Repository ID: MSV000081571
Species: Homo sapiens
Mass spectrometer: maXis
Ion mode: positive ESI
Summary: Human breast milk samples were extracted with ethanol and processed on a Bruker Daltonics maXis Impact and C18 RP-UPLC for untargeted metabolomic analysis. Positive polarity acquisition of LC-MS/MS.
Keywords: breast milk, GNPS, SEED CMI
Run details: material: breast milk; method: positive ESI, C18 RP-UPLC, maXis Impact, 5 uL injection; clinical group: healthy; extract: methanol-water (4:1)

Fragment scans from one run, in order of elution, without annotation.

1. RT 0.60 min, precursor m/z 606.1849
{"mass_to_charge": [138.057, 171.027, 173.024, 185.011, 191.037, 193.036, 200.043, 201.046, 218.039, 234.057, 236.091, 241.028, 242.041, 247.034, 261.025, 263.056, 264.067, 272.069, 272.147, 273.066, 279.042, 281.074, 291.133, 293.072, 297.046, 323.113, 332.091, 353.086, 354.082, 362.098, 363.105, 367.071, 381.074, 426.109, 435.123, 436.118],
 "intensity": [17, 9, 9, 6, 30, 6, 17, 7, 7, 6, 9, 5, 6, 7, 13, 20, 25, 28, 6, 8, 19, 19, 6, 6, 9, 6, 12, 32, 15, 100, 9, 8, 9, 6, 60, 8]}

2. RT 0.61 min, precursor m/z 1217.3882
{"mass_to_charge": [163.059, 168.065, 186.091, 325.113, 343.127, 344.123, 350.146, 360.152, 361.156, 362.046, 362.097, 363.095, 364.101, 365.105, 366.138, 367.088, 367.139, 381.079, 487.164, 512.188, 533.154, 533.656, 534.151, 534.659, 535.654, 702.227, 702.734, 704.210, 704.735, 705.210, 706.224, 729.208, 732.209, 876.282, 877.303, 878.302],
 "intensity": [2, 2, 1, 4, 9, 2, 1, 3, 2, 1, 100, 5, 2, 12, 9, 1, 1, 3, 1, 1, 75, 29, 9, 4, 3, 2, 1, 11, 3, 1, 2, 1, 1, 4, 1, 1]}

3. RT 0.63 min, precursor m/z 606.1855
{"mass_to_charge": [150.057, 177.036, 182.027, 186.030, 186.075, 191.034, 195.985, 201.008, 236.093, 255.061, 261.023, 261.093, 263.069, 264.064, 272.067, 273.069, 279.032, 281.067, 289.060, 289.961, 298.048, 321.046, 324.055, 337.103, 344.091, 353.088, 362.098, 364.098, 365.107, 369.100, 406.135, 419.046, 426.113, 435.127, 443.125, 604.177],
 "intensity": [4, 4, 4, 5, 4, 13, 5, 5, 4, 8, 7, 5, 11, 20, 28, 17, 12, 6, 4, 4, 4, 8, 4, 5, 7, 17, 100, 4, 17, 5, 5, 5, 4, 21, 5, 6]}

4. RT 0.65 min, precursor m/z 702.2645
{"mass_to_charge": [85.029, 91.039, 97.029, 127.037, 145.049, 163.060, 164.062, 181.068, 182.032, 191.037, 200.043, 263.059, 272.066, 281.068, 321.049, 325.111, 326.117, 332.084, 343.126, 344.091, 353.094, 354.090, 362.096, 363.096, 364.093, 365.105],
 "intensity": [2, 2, 1, 2, 11, 30, 2, 1, 1, 2, 2, 4, 9, 10, 2, 13, 2, 1, 4, 2, 18, 1, 100, 7, 1, 15]}

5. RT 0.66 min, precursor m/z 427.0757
{"mass_to_charge": [98.975, 116.986, 124.988, 143.000, 158.997, 170.995, 173.010, 177.006, 185.009, 189.005, 190.006, 194.994, 195.019, 197.040, 201.008, 203.022, 205.015, 207.010, 210.007, 213.006, 215.040, 219.015, 231.024, 237.028, 239.046, 251.058, 255.046, 261.028, 262.036, 263.033, 279.040, 297.050, 305.044, 321.048, 323.186, 344.084],
 "intensity": [5, 5, 4, 5, 9, 17, 4, 16, 11, 16, 5, 7, 11, 5, 8, 6, 7, 7, 6, 6, 4, 15, 4, 12, 5, 5, 9, 77, 7, 8, 100, 14, 4, 6, 4, 6]}

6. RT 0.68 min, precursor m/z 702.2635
{"mass_to_charge": [85.028, 91.037, 127.037, 145.050, 163.060, 164.062, 182.030, 191.040, 200.042, 263.058, 272.063, 281.070, 321.050, 325.112, 343.125, 344.082, 353.091, 362.096, 363.097, 364.098, 365.103, 533.152],
 "intensity": [1, 1, 1, 8, 21, 1, 1, 2, 3, 4, 6, 7, 2, 10, 2, 2, 13, 100, 4, 1, 15, 1]}

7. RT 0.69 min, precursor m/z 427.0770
{"mass_to_charge": [110.071, 126.056, 127.038, 140.064, 140.986, 146.025, 158.996, 165.006, 168.060, 170.997, 177.008, 182.997, 185.015, 187.051, 189.009, 194.996, 195.021, 201.010, 203.022, 207.018, 214.017, 219.016, 231.021, 237.027, 241.020, 245.048, 255.036, 261.027, 262.034, 272.065, 279.038, 280.043, 281.042, 297.053, 321.056, 362.109],
 "intensity": [4, 3, 4, 5, 4, 3, 11, 5, 4, 13, 8, 6, 4, 4, 14, 4, 4, 10, 5, 9, 3, 12, 6, 16, 4, 4, 6, 45, 6, 4, 100, 5, 5, 6, 4, 6]}

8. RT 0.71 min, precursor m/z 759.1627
{"mass_to_charge": [189.007, 231.018, 261.030, 275.001, 279.038, 280.048, 290.968, 297.048, 320.995, 321.051, 322.051, 323.049, 333.037, 337.031, 338.958, 362.096, 366.114, 381.061, 393.066, 398.035, 406.027, 417.055, 419.050, 435.053, 436.056, 437.058, 441.085, 479.047, 480.141, 483.101, 484.108, 511.625, 603.142, 604.150, 605.147, 759.165],
 "intensity": [6, 6, 21, 5, 63, 7, 5, 6, 5, 72, 5, 6, 4, 6, 5, 11, 4, 6, 11, 5, 5, 13, 6, 37, 5, 8, 7, 5, 4, 100, 12, 5, 36, 7, 7, 6]}

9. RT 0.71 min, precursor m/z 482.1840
{"mass_to_charge": [140.068, 200.041, 203.000, 205.022, 213.949, 217.999, 219.023, 224.992, 225.039, 248.000, 256.979, 259.043, 261.037, 264.073, 271.993, 278.999, 287.005, 288.001, 310.017, 357.188, 362.104, 365.115, 391.984, 394.920],
 "intensity": [100, 10, 6, 4, 4, 10, 5, 6, 15, 6, 5, 4, 13, 6, 4, 5, 8, 6, 6, 4, 14, 4, 5, 4]}

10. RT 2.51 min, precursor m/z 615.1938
{"mass_to_charge": [233.035, 268.979, 280.094, 301.072, 302.095, 322.248, 325.031, 337.106, 338.102, 364.053, 373.918, 385.894, 406.024, 408.073, 439.899, 456.978, 467.999, 481.441, 481.848, 490.479, 492.824, 499.978],
 "intensity": [4, 4, 5, 16, 6, 5, 5, 100, 21, 4, 4, 5, 4, 7, 5, 4, 5, 4, 5, 5, 5, 4]}

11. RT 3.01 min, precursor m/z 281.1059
{"mass_to_charge": [101.005, 116.058, 117.055, 124.088, 127.074, 139.959, 141.056, 143.077, 152.026, 153.012, 153.035, 154.024, 158.014, 161.983, 176.026, 177.008, 180.021, 180.099, 181.028, 182.017, 190.957, 194.032, 195.944, 213.111, 216.129, 222.034, 224.027, 230.981, 248.960, 252.942, 258.024, 265.106, 271.219, 272.913],
 "intensity": [7, 6, 13, 5, 6, 6, 6, 20, 23, 6, 11, 10, 7, 6, 10, 5, 100, 6, 20, 50, 5, 6, 7, 11, 6, 24, 11, 9, 6, 6, 5, 6, 5, 5]}

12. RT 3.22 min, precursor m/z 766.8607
{"mass_to_charge": [84.046, 101.073, 167.087, 175.119, 183.150, 199.070, 211.144, 217.084, 272.139, 282.119, 286.103, 296.123, 305.176, 326.181, 338.142, 339.685, 340.183, 398.254, 404.203, 413.231, 482.236, 482.739, 491.232, 495.268, 512.291, 513.293, 555.748, 575.925, 591.275, 622.025, 645.986, 651.223, 678.358, 696.381, 722.304, 758.817],
 "intensity": [17, 12, 11, 19, 78, 17, 45, 17, 17, 11, 14, 14, 13, 12, 11, 33, 26, 29, 18, 11, 12, 17, 23, 18, 100, 26, 16, 16, 16, 16, 12, 13, 12, 22, 13, 18]}

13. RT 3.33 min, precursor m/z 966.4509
{"mass_to_charge": [158.080, 183.150, 185.093, 203.106, 213.087, 214.088, 215.137, 231.098, 243.134, 298.176, 308.161, 310.175, 326.171, 327.174, 330.168, 344.176, 413.204, 435.163, 439.217, 455.210, 473.230, 508.279, 524.238, 540.267, 541.277, 542.246, 560.256, 613.800, 637.322, 653.348, 655.332, 656.318, 740.382, 742.371, 785.837, 966.449],
 "intensity": [11, 18, 15, 17, 64, 18, 30, 47, 15, 20, 30, 40, 70, 13, 28, 44, 24, 12, 27, 16, 23, 12, 26, 74, 18, 40, 23, 11, 18, 14, 35, 12, 13, 16, 15, 100]}

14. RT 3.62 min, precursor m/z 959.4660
{"mass_to_charge": [143.081, 171.079, 171.111, 183.150, 184.150, 187.144, 189.123, 211.144, 212.148, 286.136, 286.175, 287.178, 288.180, 385.237, 403.226, 601.343, 686.392, 729.343, 787.865, 830.642, 858.692, 858.907, 859.149, 859.405, 874.726, 888.445, 898.470, 912.438, 931.423],
 "intensity": [3, 9, 5, 23, 4, 2, 5, 30, 3, 3, 100, 17, 6, 3, 3, 3, 3, 5, 3, 2, 3, 12, 3, 5, 4, 2, 3, 3, 2]}

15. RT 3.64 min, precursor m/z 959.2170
{"mass_to_charge": [114.094, 116.074, 127.119, 183.150, 184.152, 189.122, 211.144, 212.146, 217.082, 227.115, 258.109, 261.149, 271.106, 286.176, 287.178, 302.171, 385.243, 536.656, 666.996, 728.399, 734.833, 787.165, 806.885, 825.630, 825.878, 830.123, 858.898, 863.403, 888.421],
 "intensity": [3, 3, 3, 11, 5, 8, 31, 3, 3, 5, 4, 3, 3, 100, 8, 3, 6, 3, 3, 3, 3, 3, 3, 3, 4, 3, 7, 3, 5]}

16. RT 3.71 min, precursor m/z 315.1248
{"mass_to_charge": [105.034, 114.988, 149.061, 150.061, 163.005, 165.002, 176.945, 185.032, 185.884, 188.965, 190.958, 193.100, 200.939, 202.106, 204.046, 205.052, 240.049, 240.963, 241.971, 247.036, 278.028, 313.208],
 "intensity": [31, 8, 100, 13, 7, 5, 7, 8, 6, 17, 6, 6, 6, 5, 6, 9, 6, 6, 5, 6, 7, 6]}

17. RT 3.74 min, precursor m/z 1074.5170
{"mass_to_charge": [86.094, 115.036, 131.052, 133.062, 183.149, 184.146, 185.163, 187.106, 189.121, 197.158, 211.140, 215.144, 286.175, 287.182, 288.182, 365.134, 385.240, 557.136, 629.329, 649.873, 703.888, 711.425, 783.711, 839.855, 841.023, 845.727, 896.744, 902.065, 939.760, 940.089, 940.409, 974.120, 978.789, 979.449, 979.500, 1046.512],
 "intensity": [6, 7, 8, 7, 25, 7, 5, 8, 11, 6, 13, 7, 100, 26, 7, 6, 9, 6, 6, 6, 6, 7, 7, 10, 7, 12, 6, 6, 9, 11, 10, 6, 9, 9, 7, 10]}

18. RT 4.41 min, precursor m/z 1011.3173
{"mass_to_charge": [86.097, 177.102, 198.120, 200.107, 226.118, 268.168, 318.185, 340.162, 367.240, 410.236, 411.210, 411.248, 453.247, 481.310, 536.810, 538.345, 566.324, 572.835, 621.863, 671.398, 677.397, 692.386, 692.701, 727.424, 731.425, 770.423, 776.463, 780.460, 780.950, 829.984, 830.484, 867.473, 883.496, 884.491, 890.557, 924.456],
 "intensity": [26, 21, 21, 21, 100, 71, 27, 44, 35, 44, 22, 35, 48, 26, 24, 21, 50, 22, 48, 31, 29, 21, 21, 26, 22, 37, 36, 29, 23, 24, 24, 25, 36, 42, 22, 21]}

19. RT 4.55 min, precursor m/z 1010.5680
{"mass_to_charge": [136.074, 169.131, 171.111, 183.149, 197.128, 205.118, 211.145, 230.112, 252.107, 280.165, 282.179, 325.190, 396.226, 408.221, 420.232, 448.228, 456.283, 509.306, 566.325, 572.333, 572.829, 577.309, 615.364, 622.386, 666.352, 679.420, 691.354, 729.410, 730.405, 735.472, 784.934, 785.442, 849.529, 862.477, 863.488, 933.503],
 "intensity": [34, 100, 52, 42, 94, 62, 35, 75, 35, 70, 41, 85, 73, 36, 33, 74, 36, 80, 35, 81, 48, 40, 40, 49, 43, 39, 33, 55, 36, 33, 33, 38, 31, 75, 58, 52]}

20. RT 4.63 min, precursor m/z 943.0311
{"mass_to_charge": [101.073, 169.134, 183.148, 185.164, 198.126, 205.118, 211.143, 213.161, 226.118, 230.114, 233.128, 243.146, 252.111, 280.167, 298.174, 310.210, 325.184, 354.177, 372.149, 413.735, 426.234, 448.230, 453.250, 464.225, 485.232, 519.278, 552.320, 553.312, 564.307, 572.330, 578.320, 663.378, 729.398, 762.457, 862.478, 863.485],
 "intensity": [19, 23, 87, 47, 22, 33, 91, 63, 58, 27, 22, 26, 37, 26, 22, 38, 32, 100, 22, 23, 24, 36, 54, 24, 24, 25, 37, 31, 29, 23, 22, 34, 27, 21, 31, 21]}

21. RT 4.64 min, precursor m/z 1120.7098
{"mass_to_charge": [120.079, 169.096, 183.150, 198.123, 211.143, 217.131, 226.117, 227.109, 233.133, 245.128, 261.126, 268.164, 282.180, 318.143, 324.227, 340.159, 340.189, 367.234, 382.242, 410.236, 437.221, 453.249, 465.213, 473.242, 480.317, 550.301, 566.327, 578.317, 636.299, 675.345, 677.395, 776.469, 788.432, 889.545, 1037.549, 1038.046],
 "intensity": [20, 30, 55, 30, 60, 21, 100, 21, 20, 32, 24, 48, 24, 50, 30, 38, 25, 40, 20, 56, 27, 34, 26, 40, 22, 24, 55, 29, 22, 21, 24, 20, 20, 29, 33, 24]}

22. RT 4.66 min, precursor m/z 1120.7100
{"mass_to_charge": [120.080, 169.097, 183.149, 198.123, 211.143, 217.133, 226.117, 227.121, 245.125, 261.124, 268.164, 282.178, 299.206, 318.146, 324.228, 340.162, 344.195, 367.233, 410.239, 411.230, 437.219, 453.248, 465.210, 473.239, 480.321, 550.302, 566.327, 572.322, 578.302, 677.397, 683.374, 776.466, 788.439, 975.552, 1037.556, 1038.043],
 "intensity": [13, 18, 56, 21, 57, 16, 100, 17, 18, 21, 42, 16, 14, 30, 17, 42, 21, 40, 60, 13, 19, 30, 25, 36, 31, 13, 26, 15, 33, 17, 15, 23, 14, 13, 19, 31]}

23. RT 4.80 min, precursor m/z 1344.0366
{"mass_to_charge": [169.097, 183.148, 211.143, 226.118, 244.166, 245.123, 261.122, 268.165, 282.181, 318.142, 340.162, 367.230, 410.239, 425.249, 437.217, 453.242, 465.210, 473.243, 480.319, 550.304, 565.291, 566.327, 578.304, 584.307, 584.802, 672.395, 677.399, 682.363, 682.867, 683.374, 776.460, 889.559, 890.538, 942.506, 1167.603, 1168.608],
 "intensity": [60, 73, 41, 100, 29, 49, 37, 61, 38, 64, 75, 39, 91, 30, 68, 79, 59, 43, 35, 29, 30, 70, 56, 62, 46, 33, 30, 75, 43, 42, 32, 37, 28, 41, 92, 40]}

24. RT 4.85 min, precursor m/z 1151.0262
{"mass_to_charge": [169.097, 183.149, 198.124, 211.146, 217.135, 226.119, 233.127, 244.166, 245.130, 268.166, 282.180, 318.143, 324.227, 340.164, 344.196, 367.234, 410.236, 437.219, 453.247, 460.222, 465.212, 473.241, 480.322, 566.330, 578.299, 584.305, 584.800, 636.301, 677.391, 682.363, 683.371, 776.467, 777.469, 889.552, 942.501, 1030.534],
 "intensity": [21, 51, 33, 53, 20, 100, 19, 23, 25, 54, 29, 27, 25, 42, 32, 33, 67, 23, 48, 23, 33, 45, 27, 30, 33, 64, 21, 23, 21, 29, 23, 29, 19, 32, 29, 20]}

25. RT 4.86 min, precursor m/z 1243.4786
{"mass_to_charge": [169.097, 183.148, 197.130, 198.125, 211.143, 226.117, 233.126, 244.165, 268.165, 282.180, 318.142, 340.162, 344.194, 367.234, 410.239, 437.220, 453.244, 465.221, 466.213, 473.242, 566.332, 578.294, 584.306, 584.810, 585.306, 682.366, 682.874, 683.367, 776.466, 889.542, 890.557, 1127.202, 1143.614, 1167.616, 1168.596, 1169.623],
 "intensity": [30, 32, 25, 22, 45, 100, 25, 34, 41, 36, 53, 44, 23, 47, 89, 49, 44, 34, 21, 49, 54, 38, 44, 25, 23, 37, 28, 39, 29, 33, 20, 23, 28, 29, 32, 20]}

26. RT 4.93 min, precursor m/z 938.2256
{"mass_to_charge": [101.069, 115.087, 136.075, 169.135, 183.149, 198.123, 204.089, 211.145, 212.146, 218.134, 226.119, 227.115, 233.129, 245.125, 257.122, 261.116, 268.166, 286.139, 294.180, 309.152, 323.173, 324.222, 325.185, 326.180, 327.158, 339.202, 354.178, 410.242, 436.255, 448.228, 480.309, 493.279, 507.227, 604.338, 729.399, 862.485],
 "intensity": [14, 25, 13, 16, 60, 18, 11, 25, 11, 11, 100, 12, 11, 21, 14, 13, 13, 11, 11, 22, 18, 14, 14, 11, 17, 24, 22, 11, 22, 11, 10, 12, 12, 14, 15, 12]}

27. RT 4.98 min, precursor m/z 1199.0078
{"mass_to_charge": [115.088, 136.075, 169.132, 183.149, 197.127, 198.125, 211.144, 226.120, 227.119, 244.165, 257.123, 268.165, 309.156, 323.171, 327.166, 339.202, 354.178, 367.236, 388.162, 410.237, 426.231, 436.252, 437.259, 440.247, 453.240, 470.243, 474.278, 511.286, 598.301, 624.371, 687.377, 687.879, 688.375, 697.369, 1059.616, 1143.644],
 "intensity": [25, 12, 12, 44, 12, 19, 54, 100, 11, 11, 11, 16, 15, 23, 15, 19, 18, 13, 13, 13, 11, 37, 13, 12, 14, 20, 11, 25, 15, 26, 24, 29, 13, 12, 14, 12]}

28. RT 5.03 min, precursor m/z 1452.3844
{"mass_to_charge": [129.101, 136.075, 183.145, 198.125, 211.143, 226.118, 228.133, 268.165, 282.185, 309.156, 323.172, 327.165, 340.157, 359.214, 388.161, 408.257, 410.241, 422.229, 436.257, 452.289, 453.243, 454.251, 480.310, 511.281, 566.329, 572.334, 624.371, 862.469, 946.542, 1059.631, 1143.645, 1144.645, 1407.696, 1407.772, 1407.882, 1408.008],
 "intensity": [22, 18, 19, 25, 64, 100, 26, 18, 19, 25, 24, 21, 25, 17, 19, 17, 38, 22, 49, 17, 42, 21, 34, 33, 30, 21, 30, 28, 26, 21, 22, 22, 24, 18, 28, 25]}

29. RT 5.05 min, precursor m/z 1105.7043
{"mass_to_charge": [110.068, 129.102, 136.073, 183.150, 184.160, 198.124, 211.148, 226.119, 226.154, 227.114, 245.124, 298.181, 309.153, 318.146, 323.166, 324.227, 327.168, 338.178, 339.199, 354.170, 381.216, 396.224, 408.261, 410.234, 436.256, 437.244, 511.279, 533.297, 566.321, 598.305, 624.371, 697.377, 729.390, 807.416, 862.464, 1059.616],
 "intensity": [13, 14, 13, 42, 13, 19, 29, 100, 21, 14, 20, 15, 21, 16, 34, 15, 20, 13, 16, 23, 13, 19, 12, 21, 52, 25, 25, 14, 17, 23, 20, 16, 16, 13, 15, 23]}

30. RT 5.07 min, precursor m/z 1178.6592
{"mass_to_charge": [101.070, 169.135, 183.147, 198.124, 211.143, 212.142, 226.117, 227.117, 245.129, 257.124, 268.162, 305.155, 323.170, 327.165, 339.203, 341.180, 354.172, 367.224, 408.259, 426.227, 436.253, 437.249, 440.258, 470.236, 480.315, 511.284, 566.328, 598.296, 624.371, 640.376, 721.422, 862.483, 946.531, 1059.609, 1060.609, 1143.647],
 "intensity": [16, 17, 32, 24, 29, 16, 100, 16, 11, 12, 10, 10, 32, 12, 15, 59, 11, 10, 14, 10, 33, 12, 11, 10, 12, 12, 11, 22, 10, 16, 12, 10, 15, 12, 15, 11]}

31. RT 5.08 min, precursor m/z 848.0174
{"mass_to_charge": [110.071, 115.085, 120.080, 129.103, 136.075, 169.131, 183.149, 197.130, 199.105, 205.121, 211.142, 212.142, 217.130, 226.119, 226.153, 227.105, 233.132, 243.144, 245.126, 260.105, 280.166, 282.185, 323.169, 325.186, 339.202, 354.174, 410.243, 411.233, 422.235, 453.242, 480.317, 487.270, 533.306, 578.298, 624.369, 678.400],
 "intensity": [19, 16, 17, 14, 22, 25, 54, 20, 20, 13, 42, 12, 16, 100, 21, 12, 23, 14, 17, 15, 15, 15, 24, 18, 12, 22, 19, 15, 12, 27, 13, 15, 13, 13, 24, 12]}

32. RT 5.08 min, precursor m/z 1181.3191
{"mass_to_charge": [110.070, 129.101, 136.074, 183.147, 198.125, 211.144, 226.119, 227.115, 257.126, 268.164, 309.152, 323.172, 324.159, 327.164, 339.203, 340.186, 341.182, 342.180, 410.240, 421.275, 436.253, 452.283, 470.233, 471.237, 511.285, 512.290, 533.317, 566.329, 598.305, 624.372, 625.378, 887.470, 893.992, 894.490, 905.475, 1144.663],
 "intensity": [15, 11, 9, 33, 31, 39, 100, 20, 13, 15, 9, 12, 11, 22, 11, 15, 32, 13, 11, 9, 16, 10, 10, 11, 10, 11, 15, 12, 18, 9, 9, 9, 10, 10, 15, 11]}

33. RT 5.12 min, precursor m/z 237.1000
{"mass_to_charge": [97.007, 98.974, 99.981, 105.031, 134.941, 143.002, 146.996, 149.011, 151.027, 153.006, 165.005, 169.022, 169.051, 178.121, 183.069, 183.102, 184.072, 201.079, 203.077, 208.988, 219.087, 220.091, 221.095, 226.021, 237.100],
 "intensity": [2, 2, 3, 5, 3, 2, 4, 4, 2, 2, 4, 3, 2, 3, 6, 3, 2, 17, 2, 2, 30, 2, 2, 2, 100]}

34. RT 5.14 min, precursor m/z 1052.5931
{"mass_to_charge": [101.071, 115.083, 183.150, 197.127, 198.122, 203.121, 211.143, 212.145, 217.133, 226.117, 227.114, 228.132, 242.149, 243.145, 257.125, 260.106, 268.170, 298.175, 323.168, 325.188, 339.204, 354.176, 359.205, 436.255, 438.307, 453.244, 470.242, 473.233, 511.294, 512.282, 598.303, 624.363, 697.367, 784.945, 873.514, 905.501],
 "intensity": [9, 9, 62, 21, 21, 15, 44, 10, 10, 100, 11, 9, 13, 11, 9, 20, 11, 10, 23, 14, 15, 18, 9, 18, 13, 12, 18, 10, 10, 10, 13, 13, 18, 10, 9, 13]}

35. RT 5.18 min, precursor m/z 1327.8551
{"mass_to_charge": [169.097, 183.149, 198.123, 211.144, 226.118, 268.127, 282.181, 286.138, 309.160, 323.174, 327.165, 334.195, 339.204, 371.229, 381.216, 399.218, 408.256, 411.237, 426.233, 436.254, 437.258, 440.253, 453.254, 473.239, 511.285, 596.369, 598.295, 624.369, 719.380, 727.900, 905.460, 1059.615, 1060.571, 1060.603, 1143.643, 1144.648],
 "intensity": [20, 70, 20, 26, 100, 55, 19, 72, 19, 24, 27, 18, 18, 38, 40, 45, 26, 17, 25, 90, 39, 23, 18, 27, 51, 22, 26, 31, 17, 19, 24, 21, 19, 25, 29, 21]}

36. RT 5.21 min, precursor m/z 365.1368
{"mass_to_charge": [136.919, 158.972, 183.155, 186.012, 202.974, 210.010, 219.089, 226.964, 229.065, 230.928, 237.100, 238.101, 241.037, 241.101, 254.958, 264.112, 275.117, 281.129, 317.179, 341.003, 348.995, 363.211, 365.140],
 "intensity": [6, 6, 7, 6, 6, 6, 33, 6, 6, 8, 100, 15, 6, 7, 8, 6, 6, 6, 6, 5, 9, 7, 14]}

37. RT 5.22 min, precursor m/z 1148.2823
{"mass_to_charge": [183.148, 187.142, 198.123, 205.117, 211.144, 226.119, 226.154, 227.118, 227.171, 245.129, 257.122, 260.107, 282.178, 294.188, 323.174, 340.160, 340.197, 436.254, 438.304, 440.246, 452.283, 470.247, 473.243, 507.230, 511.290, 533.314, 550.320, 578.289, 598.303, 666.344, 697.389, 784.978, 947.528, 1059.609, 1143.633, 1144.650],
 "intensity": [34, 13, 20, 13, 29, 100, 17, 13, 13, 12, 12, 13, 16, 14, 19, 12, 16, 26, 13, 12, 11, 24, 13, 15, 22, 12, 12, 14, 17, 16, 12, 13, 11, 12, 11, 21]}

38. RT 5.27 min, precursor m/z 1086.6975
{"mass_to_charge": [110.069, 136.074, 183.148, 198.123, 205.121, 211.143, 226.118, 227.124, 268.130, 286.141, 298.181, 323.171, 327.169, 334.188, 339.205, 354.178, 371.227, 381.218, 388.165, 396.224, 399.223, 426.239, 436.255, 453.248, 470.246, 487.270, 511.286, 572.332, 598.312, 606.352, 624.373, 648.443, 697.364, 862.475, 910.159, 1059.622],
 "intensity": [16, 17, 60, 16, 16, 44, 100, 14, 21, 48, 16, 40, 17, 13, 15, 32, 14, 24, 17, 15, 34, 19, 46, 14, 19, 16, 20, 20, 13, 17, 29, 14, 13, 25, 14, 17]}

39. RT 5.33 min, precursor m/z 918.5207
{"mass_to_charge": [110.070, 129.100, 136.075, 169.132, 183.149, 197.126, 198.122, 211.145, 217.135, 226.119, 233.127, 243.144, 245.127, 260.109, 261.125, 280.168, 309.161, 323.169, 325.186, 354.179, 408.268, 436.259, 438.306, 444.245, 448.237, 453.247, 470.245, 487.270, 511.285, 565.313, 615.362, 624.372, 640.387, 640.879, 697.363, 881.519],
 "intensity": [18, 15, 28, 13, 41, 18, 19, 53, 24, 100, 16, 15, 13, 15, 11, 13, 14, 31, 14, 21, 12, 11, 13, 15, 12, 19, 14, 13, 17, 13, 16, 23, 27, 12, 19, 11]}

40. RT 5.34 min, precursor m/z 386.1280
{"mass_to_charge": [106.066, 126.069, 132.975, 150.972, 152.989, 153.074, 157.046, 162.042, 178.038, 202.097, 214.096, 225.020, 229.109, 230.113, 230.156, 231.126, 232.125, 243.090, 245.171, 246.108, 261.101, 263.114, 276.887, 281.969, 285.957, 293.077, 294.066, 305.136, 311.076, 312.906, 314.899, 320.147, 325.018, 330.917, 345.227, 386.130],
 "intensity": [6, 5, 5, 7, 5, 10, 9, 6, 5, 5, 5, 5, 100, 53, 11, 54, 12, 5, 6, 5, 5, 7, 7, 5, 5, 5, 5, 11, 5, 6, 5, 7, 5, 7, 6, 50]}
